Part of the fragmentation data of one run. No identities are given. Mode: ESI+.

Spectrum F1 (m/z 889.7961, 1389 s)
[313.2130, 65], [315.2248, 12], [323.0909, 4], [339.2012, 20], [409.4470, 8], [415.4546, 4], [449.4121, 9], [491.4553, 14], [505.3636, 4], [531.5004, 7], [533.4214, 52], [541.3572, 17], [549.5868, 11], [551.5746, 60], [559.4930, 100], [569.4007, 10], [577.6257, 87], [579.5876, 8], [595.6769, 13], [603.4545, 5], [621.4545, 4], [649.5424, 28]

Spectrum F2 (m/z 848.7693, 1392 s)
[549.4185, 58], [551.4368, 15], [575.4498, 100], [577.4432, 68], [603.4618, 8], [831.5005, 18]

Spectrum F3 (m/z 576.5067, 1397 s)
[134.9358, 37], [149.0173, 34], [163.0118, 40], [175.0480, 25], [177.0397, 19], [219.1194, 29], [237.1366, 70], [239.1770, 23], [245.1714, 40], [247.1677, 19], [263.1317, 69], [264.1787, 25], [265.1769, 77], [266.1557, 27], [313.2279, 48], [314.2997, 20], [319.1801, 100], [320.2391, 44], [339.2302, 70], [340.2392, 28], [501.4506, 42], [502.5464, 20]

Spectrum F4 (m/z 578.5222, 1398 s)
[134.9765, 12], [137.0080, 6], [148.9866, 13], [149.9940, 3], [151.0095, 10], [153.0102, 4], [162.9705, 8], [164.9564, 6], [177.0977, 5], [221.0870, 5], [239.0332, 32], [240.0534, 10], [247.1914, 25], [248.1822, 10], [265.1836, 100], [266.1750, 37], [313.1772, 18], [314.2656, 8], [321.2485, 16], [322.2542, 6], [503.4309, 10], [504.4657, 13]

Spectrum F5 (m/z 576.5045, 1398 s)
[134.9693, 31], [149.0099, 33], [161.0410, 17], [163.0117, 33], [175.0347, 21], [219.1882, 30], [237.1579, 61], [238.1239, 17], [239.0495, 27], [245.1195, 27], [247.1725, 18], [263.1281, 65], [265.1666, 70], [266.1655, 22], [311.2487, 17], [313.2227, 41], [319.1811, 100], [320.1971, 38], [339.2457, 60], [340.2165, 24], [501.3537, 30], [502.4431, 22]

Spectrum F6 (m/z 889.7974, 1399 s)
[269.3135, 39], [321.6554, 42], [339.4030, 15], [379.4035, 16], [515.5756, 39], [531.6401, 38], [533.5897, 12], [535.8167, 22], [559.5651, 21], [577.4819, 73], [579.5469, 19], [589.4406, 100], [590.6450, 57], [592.7279, 40], [601.7790, 14], [603.5336, 32], [604.5408, 14], [751.6825, 19], [809.8188, 16], [815.6832, 11], [870.8577, 11], [872.7691, 38]

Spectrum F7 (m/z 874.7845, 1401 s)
[575.4560, 95], [577.4333, 55], [600.8231, 4], [601.4862, 100], [603.4394, 28], [839.6025, 7], [857.5820, 53]

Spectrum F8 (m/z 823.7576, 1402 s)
[523.4646, 21], [524.4889, 19], [549.2979, 43], [549.8644, 12], [550.4971, 100], [551.4990, 15], [552.4692, 32], [559.3837, 6], [577.5377, 6], [578.4506, 55], [806.5982, 17]

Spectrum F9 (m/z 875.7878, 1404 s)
[575.4297, 90], [576.5016, 5], [577.4596, 48], [578.4528, 3], [601.4319, 100], [602.5076, 6], [603.4596, 26], [839.5971, 7], [857.5854, 50], [858.0941, 5], [858.6969, 4]

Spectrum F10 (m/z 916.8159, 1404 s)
[264.2490, 100], [532.6364, 6], [549.4070, 10], [560.5046, 10], [575.5485, 33], [576.5006, 30], [577.5412, 34], [578.5034, 16], [586.6837, 33], [587.4058, 56], [587.9537, 16], [588.7336, 26], [594.5883, 10], [618.7273, 5], [630.5455, 5], [870.8762, 13], [898.8672, 20], [899.5455, 6]

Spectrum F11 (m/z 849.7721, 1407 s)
[549.4523, 55], [550.4590, 12], [551.4202, 17], [552.4600, 3], [575.4376, 100], [576.5094, 26], [577.4421, 64], [578.4838, 16], [603.4158, 8], [831.5181, 15], [832.5076, 4]

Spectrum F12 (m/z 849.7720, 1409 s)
[549.4261, 62], [550.4461, 14], [551.4683, 16], [575.4374, 100], [576.4578, 21], [577.4269, 72], [578.4391, 16], [603.4728, 8], [831.4592, 14], [832.5977, 5]

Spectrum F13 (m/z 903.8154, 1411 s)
[528.2253, 3], [576.2881, 8], [577.5457, 4], [578.4513, 17], [578.9534, 3], [580.8248, 6], [599.5213, 11], [601.3433, 13], [602.5535, 36], [603.4282, 71], [604.4922, 100], [605.6520, 11], [606.5995, 13], [621.4441, 6], [629.3095, 9], [630.2127, 6], [630.8195, 3], [647.5642, 18], [868.5445, 14], [886.5684, 79]

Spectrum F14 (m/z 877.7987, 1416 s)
[575.5424, 5], [576.5237, 24], [577.4688, 69], [578.4676, 100], [579.4722, 23], [580.4741, 17], [602.4521, 18], [603.4722, 62], [604.5033, 80], [605.4959, 9], [606.4819, 11], [842.5899, 7], [860.6064, 74]

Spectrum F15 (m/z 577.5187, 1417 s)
[134.9975, 14], [137.0167, 9], [148.9696, 13], [151.0916, 12], [163.0447, 8], [164.9698, 6], [177.0665, 6], [237.1398, 5], [238.1960, 5], [239.0282, 35], [247.2552, 34], [263.2049, 7], [264.1666, 6], [265.1408, 100], [266.1827, 5], [313.1992, 29], [320.1912, 8], [321.3394, 18], [339.1937, 6], [340.3435, 6], [502.4026, 5], [503.4200, 16]

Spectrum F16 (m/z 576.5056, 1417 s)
[134.9857, 30], [148.9719, 34], [163.0233, 26], [175.0415, 20], [219.1160, 22], [237.1433, 62], [238.1393, 18], [239.0497, 24], [245.1322, 33], [247.2268, 23], [263.1800, 67], [264.1444, 28], [265.1679, 73], [266.2095, 25], [313.1964, 39], [314.2219, 17], [319.1689, 100], [320.2371, 37], [339.2043, 51], [340.3598, 23], [501.4791, 25], [502.4397, 18]

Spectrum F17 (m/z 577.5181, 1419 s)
[134.9830, 11], [136.9205, 7], [149.0001, 13], [150.9913, 10], [163.0115, 8], [165.1369, 7], [175.0635, 4], [177.0862, 4], [221.1825, 4], [237.0219, 5], [238.2144, 6], [239.0630, 30], [247.1645, 26], [264.2002, 6], [265.1649, 100], [266.1950, 4], [313.2000, 26], [319.1769, 7], [320.2529, 8], [321.3072, 14], [340.2947, 4], [503.4480, 14]

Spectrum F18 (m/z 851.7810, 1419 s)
[549.4755, 5], [550.4316, 20], [551.4341, 56], [552.4424, 41], [553.5297, 9], [554.5370, 6], [575.5510, 7], [576.4898, 27], [577.4820, 95], [578.4922, 100], [579.4587, 46], [580.4677, 32], [605.4399, 5], [606.5246, 5], [833.7783, 4], [834.6987, 21]

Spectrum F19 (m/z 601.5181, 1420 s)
[145.0114, 9], [146.9688, 10], [149.0025, 15], [161.0914, 19], [163.0115, 26], [174.9968, 20], [176.9753, 8], [189.1585, 8], [245.1212, 31], [247.1189, 22], [249.0394, 9], [263.1587, 59], [265.1676, 90], [301.1690, 10], [319.1876, 100], [321.2482, 13], [337.2234, 25], [339.2163, 56], [345.2081, 8], [509.3954, 15], [527.4286, 44], [545.3932, 32]

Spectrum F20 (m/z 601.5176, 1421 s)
[149.0504, 18], [159.0194, 8], [161.0064, 12], [162.9795, 16], [165.0226, 8], [175.0333, 21], [177.1229, 13], [188.9865, 12], [245.1330, 29], [247.1180, 20], [263.1232, 50], [265.1418, 70], [301.2888, 9], [319.2197, 100], [321.2686, 13], [335.2841, 9], [337.1964, 22], [339.1967, 49], [345.2148, 7], [509.4108, 15], [527.4774, 42], [545.4276, 26]

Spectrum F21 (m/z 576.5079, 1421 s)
[135.0017, 29], [149.0026, 36], [163.0206, 33], [175.0363, 20], [219.0507, 27], [237.1941, 64], [238.1433, 19], [239.0372, 31], [245.1761, 28], [247.1334, 23], [263.1161, 77], [264.1847, 25], [265.1773, 60], [266.1652, 24], [313.2076, 40], [314.1974, 24], [319.2392, 100], [320.1817, 39], [339.2282, 65], [340.2422, 27], [501.4389, 27], [502.4005, 34]

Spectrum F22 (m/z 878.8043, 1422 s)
[576.3738, 4], [577.4570, 36], [578.4357, 100], [579.4510, 79], [580.4237, 10], [581.5408, 4], [602.5159, 5], [603.4921, 22], [604.5350, 66], [605.4762, 55], [606.4775, 9], [843.5995, 5], [860.4952, 4], [861.6046, 61]

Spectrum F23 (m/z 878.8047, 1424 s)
[577.2860, 30], [578.4075, 100], [579.4735, 80], [580.4664, 10], [581.3843, 6], [602.9185, 3], [603.5037, 21], [604.4917, 51], [605.4817, 54], [607.4089, 4], [843.6967, 6], [861.5693, 61]

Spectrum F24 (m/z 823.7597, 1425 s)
[425.4755, 9], [438.5059, 13], [523.4418, 9], [524.2346, 3], [549.3837, 23], [550.4880, 100], [551.5280, 10], [566.2720, 12], [577.4570, 35], [578.4615, 64], [637.5204, 7], [806.2847, 10]

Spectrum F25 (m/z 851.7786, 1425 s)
[549.5405, 3], [550.4930, 19], [551.4076, 50], [552.4473, 40], [553.4617, 11], [554.3094, 4], [575.3835, 5], [576.4899, 28], [577.4701, 97], [578.4874, 100], [579.4906, 34], [580.4708, 20], [605.4898, 4], [833.4785, 7], [834.5193, 18]

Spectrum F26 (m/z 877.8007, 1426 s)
[575.2874, 4], [576.3731, 21], [577.4623, 100], [578.4655, 75], [579.4638, 14], [580.5788, 4], [601.4882, 5], [602.4822, 21], [603.4933, 62], [604.4516, 47], [605.5140, 9], [841.7832, 3], [859.6577, 28], [860.6312, 31]

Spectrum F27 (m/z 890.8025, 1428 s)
[322.2727, 3], [559.0708, 24], [577.3159, 11], [586.6871, 12], [589.3248, 17], [590.4534, 54], [591.3806, 100], [591.9091, 6], [592.6371, 14], [593.6885, 9], [596.6791, 7], [601.2728, 3], [602.5018, 8], [604.3200, 8], [605.5944, 34], [615.5549, 15], [617.5953, 10], [618.5593, 21], [619.9091, 4], [873.4952, 88]

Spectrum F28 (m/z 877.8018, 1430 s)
[575.5063, 4], [576.4864, 15], [577.4549, 100], [578.4579, 27], [579.4635, 11], [601.5110, 3], [602.4864, 14], [603.4619, 77], [604.4577, 16], [605.4836, 6], [841.7888, 4], [859.6198, 31], [860.6366, 8]

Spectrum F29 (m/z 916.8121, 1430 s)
[264.1474, 27], [340.4031, 7], [346.4066, 11], [445.3172, 8], [560.2298, 6], [577.6735, 8], [578.5025, 23], [579.5862, 9], [586.4020, 29], [592.4106, 6], [593.4545, 4], [601.3636, 5], [602.5903, 12], [603.6389, 9], [605.6364, 4], [616.5918, 8], [617.5289, 52], [624.7673, 8], [643.4982, 20], [870.5455, 4], [881.5419, 16], [899.5705, 100]

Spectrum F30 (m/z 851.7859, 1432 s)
[549.4313, 4], [550.4523, 13], [551.4850, 42], [552.4571, 25], [553.4927, 5], [575.4480, 4], [576.4813, 21], [577.4662, 100], [578.4370, 70], [579.4639, 17], [580.4827, 5], [833.4795, 6], [834.5674, 7]

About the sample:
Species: Mus musculus
Acquired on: LTQ-FT Thermo Scientific
Treatment: fed high-fat diet
Method: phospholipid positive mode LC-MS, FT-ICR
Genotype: wild type
Material: hepatocyte lipid droplets
Study: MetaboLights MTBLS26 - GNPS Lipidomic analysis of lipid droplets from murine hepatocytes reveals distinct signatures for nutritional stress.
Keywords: murine
Repository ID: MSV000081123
